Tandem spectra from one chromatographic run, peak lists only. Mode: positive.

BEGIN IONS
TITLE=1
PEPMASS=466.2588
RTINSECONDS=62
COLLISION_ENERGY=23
202.0782 100
228.9694 58
272.1360 18
228.8433 17
199.0481 17
END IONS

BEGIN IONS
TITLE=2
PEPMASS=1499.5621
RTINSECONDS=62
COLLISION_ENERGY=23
202.0774 100
902.7939 29
363.1844 22
1412.4952 20
203.0815 19
189.9259 19
161.9332 19
185.8750 18
END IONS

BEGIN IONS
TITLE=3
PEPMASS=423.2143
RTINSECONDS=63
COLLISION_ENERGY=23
423.2141 100
202.0781 33
228.9676 6
190.2338 5
345.1170 5
272.0852 5
172.0640 5
202.0878 5
296.7991 5
93.9869 5
129.1496 5
END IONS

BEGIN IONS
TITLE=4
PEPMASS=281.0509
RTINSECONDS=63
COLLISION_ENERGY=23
202.0778 100
281.0503 41
179.0121 18
120.9232 15
133.0447 14
END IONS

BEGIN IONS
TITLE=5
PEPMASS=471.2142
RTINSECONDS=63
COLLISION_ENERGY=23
471.2132 100
202.0775 69
139.8569 13
388.1974 13
END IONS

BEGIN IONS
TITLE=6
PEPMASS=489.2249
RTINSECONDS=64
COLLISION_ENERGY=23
489.2245 100
213.2179 5
160.1583 5
411.4155 5
190.0959 5
200.8422 5
328.0911 5
125.9864 5
228.9497 4
END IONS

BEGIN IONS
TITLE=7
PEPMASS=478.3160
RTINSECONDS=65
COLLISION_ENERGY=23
228.9630 100
277.8721 72
392.8418 64
131.8297 61
END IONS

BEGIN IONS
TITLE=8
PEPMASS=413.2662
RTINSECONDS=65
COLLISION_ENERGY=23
413.2658 100
258.9516 17
311.1884 14
72.0222 14
224.9272 14
384.7906 14
391.6689 14
225.1318 13
75.9204 13
END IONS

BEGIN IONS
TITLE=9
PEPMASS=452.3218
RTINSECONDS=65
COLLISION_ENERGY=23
202.0895 100
95.9047 62
175.1471 59
293.8216 59
69.0270 57
112.9792 55
END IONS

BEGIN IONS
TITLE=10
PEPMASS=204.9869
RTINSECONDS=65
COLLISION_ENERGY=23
204.9870 100
88.9781 23
END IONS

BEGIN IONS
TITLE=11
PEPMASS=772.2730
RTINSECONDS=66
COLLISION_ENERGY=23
202.0894 100
80.9479 78
480.7639 71
153.8962 62
124.9561 61
165.1482 61
410.2628 61
616.2913 60
261.9347 58
655.0458 58
86.0989 56
END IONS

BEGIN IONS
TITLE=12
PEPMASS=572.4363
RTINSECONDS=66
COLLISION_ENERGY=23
228.9654 100
233.9134 24
88.9782 23
308.0841 21
END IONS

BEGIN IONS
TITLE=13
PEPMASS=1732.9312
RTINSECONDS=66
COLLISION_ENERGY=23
228.9730 100
202.0892 67
1692.7452 56
764.7523 54
234.8642 49
947.7036 48
END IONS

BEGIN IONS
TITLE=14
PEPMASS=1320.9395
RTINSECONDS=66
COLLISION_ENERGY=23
742.9367 100
267.8844 94
181.8779 92
582.4659 89
688.6212 79
160.0974 79
256.0370 75
END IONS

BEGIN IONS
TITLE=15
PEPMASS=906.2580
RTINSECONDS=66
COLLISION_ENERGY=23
355.0707 100
429.0874 73
154.9270 47
326.9494 47
260.7693 46
857.7319 42
127.0526 41
301.8690 38
322.3209 38
END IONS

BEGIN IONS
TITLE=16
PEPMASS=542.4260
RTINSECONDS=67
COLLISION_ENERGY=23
59.4787 100
119.2399 96
57.7016 90
106.2649 90
146.5183 90
61.2503 89
70.1097 87
91.3186 85
346.4065 84
87.0964 82
END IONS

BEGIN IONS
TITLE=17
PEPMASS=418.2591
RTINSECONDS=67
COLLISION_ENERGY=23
353.0469 100
71.5216 92
218.4764 90
156.4510 86
64.8752 80
213.4436 79
258.5696 79
57.8840 76
265.3056 71
END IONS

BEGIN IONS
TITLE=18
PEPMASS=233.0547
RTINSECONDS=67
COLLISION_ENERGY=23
233.0544 100
88.9784 18
82.0083 15
133.0481 14
52.0527 14
54.9324 11
END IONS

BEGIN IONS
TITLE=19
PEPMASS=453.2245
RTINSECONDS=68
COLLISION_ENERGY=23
453.2250 100
202.0896 45
97.9217 24
431.6595 22
309.7294 22
396.3549 22
END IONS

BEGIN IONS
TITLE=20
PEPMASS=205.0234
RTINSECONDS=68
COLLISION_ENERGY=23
205.0232 100
88.9782 19
END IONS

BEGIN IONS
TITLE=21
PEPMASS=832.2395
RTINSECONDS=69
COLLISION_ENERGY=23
355.0704 100
299.0625 23
281.0515 15
429.0905 13
221.0852 13
415.0362 12
202.0893 12
228.9657 9
359.0287 9
503.1101 9
239.0960 9
589.0314 7
389.1951 7
645.0962 7
END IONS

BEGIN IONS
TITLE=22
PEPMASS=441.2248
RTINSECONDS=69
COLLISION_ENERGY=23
441.2243 100
427.3812 3
174.0722 3
407.8796 3
59.8954 3
END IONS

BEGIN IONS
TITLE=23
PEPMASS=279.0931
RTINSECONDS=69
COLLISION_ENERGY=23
279.0930 100
228.9672 9
134.0396 5
END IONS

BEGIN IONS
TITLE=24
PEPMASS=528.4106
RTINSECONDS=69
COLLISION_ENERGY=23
65.3872 100
112.3999 97
65.0127 96
97.5651 91
114.7266 90
140.9931 84
86.8957 83
83.7453 82
END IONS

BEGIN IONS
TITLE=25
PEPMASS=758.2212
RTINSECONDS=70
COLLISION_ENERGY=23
299.0616 100
429.0887 62
503.1076 56
355.0695 44
281.0508 41
415.0368 39
359.0279 31
221.0846 19
239.0951 14
295.1035 10
149.0448 10
202.0895 8
299.0820 8
341.0179 7
END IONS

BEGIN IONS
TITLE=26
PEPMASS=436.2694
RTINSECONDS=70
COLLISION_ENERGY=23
228.9677 100
173.1765 100
391.3265 87
164.9079 85
67.8977 85
360.3287 83
413.1729 82
129.9516 81
191.7729 78
312.1522 78
END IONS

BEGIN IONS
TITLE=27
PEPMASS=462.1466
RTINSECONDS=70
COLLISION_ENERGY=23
406.3613 100
431.1530 99
95.9149 99
87.0355 96
70.9485 89
166.1672 88
83.0506 87
END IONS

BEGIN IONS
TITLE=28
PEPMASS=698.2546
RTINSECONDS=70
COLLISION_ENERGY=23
228.9635 100
239.0949 78
282.6012 69
201.5155 67
624.3829 64
116.8006 61
281.4597 58
END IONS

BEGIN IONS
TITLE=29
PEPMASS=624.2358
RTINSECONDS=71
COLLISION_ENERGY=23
202.0896 100
228.9708 63
135.0621 55
380.6909 54
415.8428 54
589.1785 53
588.6585 53
393.9170 51
END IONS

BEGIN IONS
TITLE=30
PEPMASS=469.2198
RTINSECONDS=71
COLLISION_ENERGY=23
469.2202 100
306.3640 25
185.9765 24
419.3056 23
END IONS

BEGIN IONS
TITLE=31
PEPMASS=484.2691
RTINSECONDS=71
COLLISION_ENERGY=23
228.9644 100
215.9894 98
411.7370 87
112.8532 84
299.3099 81
327.7732 77
147.0587 76
141.8410 73
208.9228 71
106.9602 69
END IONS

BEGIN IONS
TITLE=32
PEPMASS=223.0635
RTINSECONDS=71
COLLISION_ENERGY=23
223.0637 100
149.1593 14
181.2117 12
END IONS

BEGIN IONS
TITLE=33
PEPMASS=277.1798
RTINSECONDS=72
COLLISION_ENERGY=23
277.1795 100
202.0895 12
206.8767 6
227.1505 6
57.9673 6
164.9081 6
263.2144 6
END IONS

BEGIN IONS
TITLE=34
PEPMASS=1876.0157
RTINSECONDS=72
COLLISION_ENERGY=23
228.9626 100
202.0661 47
1803.7924 39
1504.8090 39
1152.9218 38
1382.4833 36
822.9021 33
1057.6040 33
414.9497 33
301.6254 32
563.8257 32
728.4369 30
211.8815 29
END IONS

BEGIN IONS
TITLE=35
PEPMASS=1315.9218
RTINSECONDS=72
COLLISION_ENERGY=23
202.0894 100
1001.5720 62
560.3340 59
1154.7355 53
137.0501 53
784.4010 53
174.0017 50
END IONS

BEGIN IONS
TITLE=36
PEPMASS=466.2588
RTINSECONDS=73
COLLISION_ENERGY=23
228.9651 100
387.0654 71
79.9146 64
132.1711 59
83.0281 55
END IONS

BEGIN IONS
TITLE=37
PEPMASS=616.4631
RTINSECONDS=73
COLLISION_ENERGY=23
228.9681 100
422.7609 84
451.3223 75
127.8317 72
259.7792 70
230.9510 68
69.0302 66
108.8421 64
98.0772 64
205.2446 61
END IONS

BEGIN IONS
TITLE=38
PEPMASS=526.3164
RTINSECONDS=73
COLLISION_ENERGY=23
151.1681 100
300.2151 96
234.9314 89
482.6883 87
88.9779 86
154.8911 83
174.7900 81
END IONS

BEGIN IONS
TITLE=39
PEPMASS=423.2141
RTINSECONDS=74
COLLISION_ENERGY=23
423.2138 100
298.2139 5
257.1578 5
298.3728 5
101.8572 4
END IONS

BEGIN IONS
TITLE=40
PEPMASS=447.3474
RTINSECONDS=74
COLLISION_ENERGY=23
429.1456 100
382.8357 90
65.9020 80
96.9572 79
136.9979 76
74.0220 74
139.9851 73
51.0556 67
202.0071 66
END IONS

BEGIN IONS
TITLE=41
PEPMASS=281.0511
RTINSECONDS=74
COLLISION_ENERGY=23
281.0506 100
202.0894 36
72.9053 25
133.0583 25
118.9609 24
122.8357 24
106.8637 24
134.0787 23
102.1058 23
206.1119 22
END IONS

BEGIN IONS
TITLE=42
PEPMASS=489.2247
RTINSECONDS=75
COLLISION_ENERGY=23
489.2252 100
418.9952 6
146.0141 6
214.8191 5
59.9908 5
268.9007 5
69.9707 5
177.9465 5
END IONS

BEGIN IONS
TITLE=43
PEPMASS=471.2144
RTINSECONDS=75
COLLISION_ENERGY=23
471.2143 100
202.0895 23
122.6166 15
184.1785 15
76.7530 14
84.1757 13
74.5833 13
254.6487 13
51.3594 12
END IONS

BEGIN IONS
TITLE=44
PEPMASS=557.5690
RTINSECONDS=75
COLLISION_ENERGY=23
202.0894 100
127.8969 60
228.9656 59
198.1008 58
101.8800 56
548.1743 56
275.7589 54
173.9067 54
191.0638 53
END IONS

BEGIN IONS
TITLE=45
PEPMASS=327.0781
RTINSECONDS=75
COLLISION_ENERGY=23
327.0782 100
202.0894 26
181.0190 19
274.2643 16
END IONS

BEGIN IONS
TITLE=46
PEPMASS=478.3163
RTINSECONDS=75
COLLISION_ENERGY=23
228.9684 100
216.1151 97
422.6591 93
411.2697 79
287.7363 73
150.1328 70
END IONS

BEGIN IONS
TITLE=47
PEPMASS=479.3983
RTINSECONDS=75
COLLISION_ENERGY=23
88.9784 100
59.0276 100
469.9557 96
57.0337 88
END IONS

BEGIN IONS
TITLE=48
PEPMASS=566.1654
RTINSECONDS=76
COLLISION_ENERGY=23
228.9671 100
103.1035 78
538.7242 77
168.0357 67
153.9904 65
179.8183 65
172.9295 64
150.9223 61
END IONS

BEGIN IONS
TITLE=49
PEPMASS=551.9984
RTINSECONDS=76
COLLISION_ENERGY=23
76.8956 100
213.2230 100
102.1349 97
82.0297 89
388.4048 89
END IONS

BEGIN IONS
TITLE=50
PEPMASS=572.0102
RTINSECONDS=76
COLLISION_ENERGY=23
202.0896 100
309.7974 52
191.1347 52
89.0598 50
446.1074 45
341.1398 44
341.8006 44
362.8128 40
END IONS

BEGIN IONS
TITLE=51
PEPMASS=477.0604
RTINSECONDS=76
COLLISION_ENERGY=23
187.6862 100
173.2988 98
58.4454 95
96.0794 94
302.5538 93
238.4928 91
68.8081 89
152.5423 89
224.5891 86
129.0949 82
390.7964 80
END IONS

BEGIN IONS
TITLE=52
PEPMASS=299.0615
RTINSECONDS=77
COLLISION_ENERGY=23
202.0777 100
299.0616 29
292.9433 19
225.1270 19
216.1456 19
50.9865 18
153.1697 16
END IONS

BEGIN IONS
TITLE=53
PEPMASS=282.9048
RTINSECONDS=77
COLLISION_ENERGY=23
202.0779 100
228.9668 38
203.0811 24
240.8279 19
139.1566 19
137.9505 17
156.0855 17
END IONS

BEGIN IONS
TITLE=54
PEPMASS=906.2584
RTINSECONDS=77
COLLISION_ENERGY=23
202.0777 100
429.0892 56
355.0707 42
228.9639 23
705.0514 19
600.8821 17
203.0821 17
338.9394 17
123.1189 16
450.2000 16
829.0504 15
END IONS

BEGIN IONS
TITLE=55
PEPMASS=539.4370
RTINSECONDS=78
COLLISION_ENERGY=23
202.0778 100
228.9655 29
298.7587 17
245.0961 17
96.9488 17
452.8018 17
512.2536 16
287.7605 16
END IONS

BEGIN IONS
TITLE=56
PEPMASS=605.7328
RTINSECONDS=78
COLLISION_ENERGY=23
202.0783 100
552.3959 23
124.8774 20
543.4499 20
95.0843 19
167.9423 19
535.2376 18
84.9873 18
63.9459 17
END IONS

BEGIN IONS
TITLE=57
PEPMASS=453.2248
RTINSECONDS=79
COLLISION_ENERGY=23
202.0777 100
453.2247 80
341.9056 24
82.7966 23
171.5585 23
142.4503 22
54.8302 20
56.5993 20
249.5778 20
105.4021 20
END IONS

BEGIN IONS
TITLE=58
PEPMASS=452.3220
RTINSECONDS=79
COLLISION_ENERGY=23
202.0781 100
203.0831 26
81.8974 21
257.0085 20
156.8118 18
331.3014 18
121.8750 18
END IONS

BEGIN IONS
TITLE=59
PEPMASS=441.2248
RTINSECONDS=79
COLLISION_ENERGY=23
441.2245 100
106.1178 4
84.9724 3
END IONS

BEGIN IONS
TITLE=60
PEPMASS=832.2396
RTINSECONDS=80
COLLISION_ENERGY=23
355.0700 100
299.0616 31
228.9678 21
429.0861 17
281.0508 16
415.0361 14
221.0844 13
449.4455 10
222.9850 10
304.7862 10
239.0948 10
163.9704 9
781.4838 9
END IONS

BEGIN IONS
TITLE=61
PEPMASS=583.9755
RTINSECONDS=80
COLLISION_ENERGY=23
201.7809 100
228.9698 98
124.4423 97
179.4958 89
125.6958 82
80.3452 82
END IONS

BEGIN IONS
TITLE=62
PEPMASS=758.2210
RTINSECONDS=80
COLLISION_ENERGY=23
299.0616 100
429.0883 53
503.1072 45
415.0366 42
355.0703 38
359.0282 37
281.0511 34
239.0950 15
149.0451 12
221.0839 9
167.0558 8
225.0427 8
341.0187 8
299.0817 7
END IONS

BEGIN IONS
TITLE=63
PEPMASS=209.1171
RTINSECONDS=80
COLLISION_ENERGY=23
209.1172 100
135.0804 76
END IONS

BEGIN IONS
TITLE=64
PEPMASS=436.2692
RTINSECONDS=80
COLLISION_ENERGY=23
64.3503 100
127.4944 95
162.6312 94
90.8664 91
139.5249 86
224.5146 85
57.0782 82
126.3422 78
99.6624 76
76.3260 75
END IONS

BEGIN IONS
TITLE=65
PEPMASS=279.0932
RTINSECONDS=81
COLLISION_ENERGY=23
279.0934 100
228.9612 11
163.4121 6
129.3729 5
77.3408 5
139.5281 5
260.0312 5
END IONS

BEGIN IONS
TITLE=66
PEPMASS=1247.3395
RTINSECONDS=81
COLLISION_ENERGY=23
202.0895 100
742.5034 58
133.9740 57
797.9820 54
408.4133 53
712.3411 52
END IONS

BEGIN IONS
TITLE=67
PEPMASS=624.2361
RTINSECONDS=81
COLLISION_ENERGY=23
202.0894 100
321.7446 48
116.9895 48
113.0887 48
END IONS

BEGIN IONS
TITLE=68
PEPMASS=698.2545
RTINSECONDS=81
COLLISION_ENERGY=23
80.9480 100
221.0845 73
110.9071 66
85.9819 62
110.9348 61
585.8101 61
206.2545 59
90.0733 59
118.8735 58
115.1080 56
END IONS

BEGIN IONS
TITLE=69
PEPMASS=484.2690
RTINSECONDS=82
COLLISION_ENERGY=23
484.2757 100
369.2618 25
156.0150 25
89.9957 23
376.1872 23
198.0890 22
END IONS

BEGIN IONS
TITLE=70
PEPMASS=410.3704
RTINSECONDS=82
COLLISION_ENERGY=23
392.8578 100
153.8605 94
75.4095 88
69.3599 88
109.3103 85
71.2396 83
148.0575 82
140.2322 81
215.4724 81
129.2667 79
51.6031 77
65.8092 76
END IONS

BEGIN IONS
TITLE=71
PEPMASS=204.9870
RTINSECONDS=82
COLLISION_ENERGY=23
204.9872 100
202.0895 29
88.9785 16
56.0370 14
62.9199 13
END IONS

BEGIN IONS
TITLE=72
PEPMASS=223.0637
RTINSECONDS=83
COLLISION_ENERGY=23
223.0636 100
63.0112 16
133.0813 15
END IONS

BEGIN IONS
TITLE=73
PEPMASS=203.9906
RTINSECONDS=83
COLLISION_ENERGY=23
203.9906 100
144.1629 60
END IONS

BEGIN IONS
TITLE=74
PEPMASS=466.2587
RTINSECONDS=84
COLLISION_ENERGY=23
80.8523 100
213.0312 95
290.0157 92
78.0642 86
141.2162 84
161.5640 83
156.5112 77
END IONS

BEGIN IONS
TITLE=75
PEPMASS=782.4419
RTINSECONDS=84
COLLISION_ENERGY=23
432.6934 100
430.6965 86
490.6522 80
548.6100 79
550.6071 49
488.6545 45
372.7379 37
606.5697 33
374.7348 29
608.5661 27
256.8205 27
434.6905 27
546.6134 24
314.7794 23
END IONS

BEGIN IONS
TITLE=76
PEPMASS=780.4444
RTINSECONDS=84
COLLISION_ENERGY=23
430.6968 100
488.6554 83
548.6110 67
546.6143 60
432.6932 59
490.6517 59
372.7375 38
428.7003 36
606.5678 35
604.5730 27
254.8237 27
256.8206 25
486.6596 20
314.7794 19
END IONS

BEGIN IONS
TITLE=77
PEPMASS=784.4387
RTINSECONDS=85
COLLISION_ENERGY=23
432.6935 100
550.6085 80
434.6912 79
490.6529 57
548.6104 55
430.6969 43
608.5658 35
552.6034 32
374.7344 29
256.8209 26
610.5650 23
488.6550 22
372.7386 22
316.7764 22
END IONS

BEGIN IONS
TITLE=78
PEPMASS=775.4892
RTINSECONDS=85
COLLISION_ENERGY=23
228.9677 100
527.3095 60
231.0648 58
312.3777 55
391.0050 53
END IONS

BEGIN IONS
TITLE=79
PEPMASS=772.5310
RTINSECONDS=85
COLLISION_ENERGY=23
202.0894 100
254.9268 58
150.0027 56
264.0103 56
198.0298 54
END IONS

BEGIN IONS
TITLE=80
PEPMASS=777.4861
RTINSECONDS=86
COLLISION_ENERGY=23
546.6142 100
488.6550 88
430.6966 78
428.7010 75
370.7407 49
486.6589 48
677.4330 44
544.8867 43
324.9383 43
623.9968 43
257.7882 36
END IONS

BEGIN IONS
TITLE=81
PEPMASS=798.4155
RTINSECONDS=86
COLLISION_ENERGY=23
448.6673 100
446.6705 89
564.5845 62
96.9218 54
566.5812 47
388.7115 30
390.7090 30
622.5422 29
272.7953 27
624.5389 25
562.5878 22
432.6942 21
450.6647 19
330.7538 17
END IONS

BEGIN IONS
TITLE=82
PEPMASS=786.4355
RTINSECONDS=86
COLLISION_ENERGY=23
434.6904 100
432.6937 86
552.6050 63
550.6069 56
436.6865 49
610.5634 46
490.6520 39
258.8182 31
608.5684 30
374.7358 27
430.6972 25
376.7319 24
316.7764 24
256.8210 24
END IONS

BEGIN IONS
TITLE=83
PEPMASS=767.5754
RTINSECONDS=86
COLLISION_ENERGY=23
202.0895 100
228.9718 73
121.1329 71
100.0382 61
228.9600 61
751.4255 57
311.1042 54
END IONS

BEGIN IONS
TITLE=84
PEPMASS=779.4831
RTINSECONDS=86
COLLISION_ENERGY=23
430.6980 100
546.6124 66
432.6931 59
228.9626 43
548.6107 42
488.6540 40
729.8215 34
372.7400 34
272.2340 32
267.0770 31
649.7956 29
260.1339 27
371.9170 26
END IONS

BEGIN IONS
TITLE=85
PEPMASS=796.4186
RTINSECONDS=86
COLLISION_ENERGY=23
446.6710 100
562.5873 64
564.5853 58
448.6668 48
96.9218 47
388.7124 36
622.5422 31
444.6739 25
272.7950 24
386.7151 17
430.6969 16
270.7982 14
620.5458 14
432.6946 13
END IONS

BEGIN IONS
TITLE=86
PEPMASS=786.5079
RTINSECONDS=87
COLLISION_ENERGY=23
434.6910 100
432.6930 77
550.6041 50
490.6525 48
552.6041 41
436.6874 34
374.7352 29
376.7329 22
202.0894 21
610.5645 20
316.7769 19
430.6977 18
372.7390 18
228.9610 18
END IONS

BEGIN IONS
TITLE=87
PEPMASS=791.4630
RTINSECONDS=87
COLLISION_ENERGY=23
161.7685 100
131.5752 97
159.7608 97
229.7931 93
209.7427 90
160.8966 88
186.3058 82
105.0985 82
END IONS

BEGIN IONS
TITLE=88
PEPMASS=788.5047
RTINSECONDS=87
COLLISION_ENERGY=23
436.6885 100
434.6910 95
552.6045 68
432.6937 65
228.9646 54
202.0893 54
492.6525 43
554.5967 36
158.0193 35
612.5609 35
256.8195 32
405.4432 32
472.4015 31
534.9925 31
END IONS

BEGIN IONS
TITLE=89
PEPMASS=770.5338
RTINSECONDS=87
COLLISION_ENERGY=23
112.8957 100
752.5649 58
137.9765 56
291.7825 55
83.8788 53
92.0178 47
END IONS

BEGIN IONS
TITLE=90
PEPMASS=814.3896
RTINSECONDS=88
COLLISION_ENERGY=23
112.8957 100
580.5598 54
522.6006 51
114.8933 44
582.5547 33
96.9217 29
446.6718 28
406.6832 28
448.6693 25
520.6046 24
404.6862 22
564.5845 17
524.5967 17
638.5168 14
END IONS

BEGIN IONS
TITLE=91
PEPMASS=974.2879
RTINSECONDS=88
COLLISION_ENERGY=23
682.4984 100
566.5809 96
564.5842 85
624.5400 78
112.8959 72
680.5012 71
622.5431 53
800.4114 40
446.6719 38
228.9678 37
684.4927 33
448.6654 33
202.0895 32
798.4133 30
END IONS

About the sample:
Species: Homo sapiens
Acquired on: Thermo Orbitrap Exploris 240
Sample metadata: time: 72 hours post infection; treatment: mock infection; material: cultured fibroblast cells; strain: HFF-hTERT fibroblasts; sample source: Primary human fibroblast cells (HFF); chromatography: Reversed phase; Phenomenex Kinetex C18 (100 x 2.1mm,2.6um)
Title: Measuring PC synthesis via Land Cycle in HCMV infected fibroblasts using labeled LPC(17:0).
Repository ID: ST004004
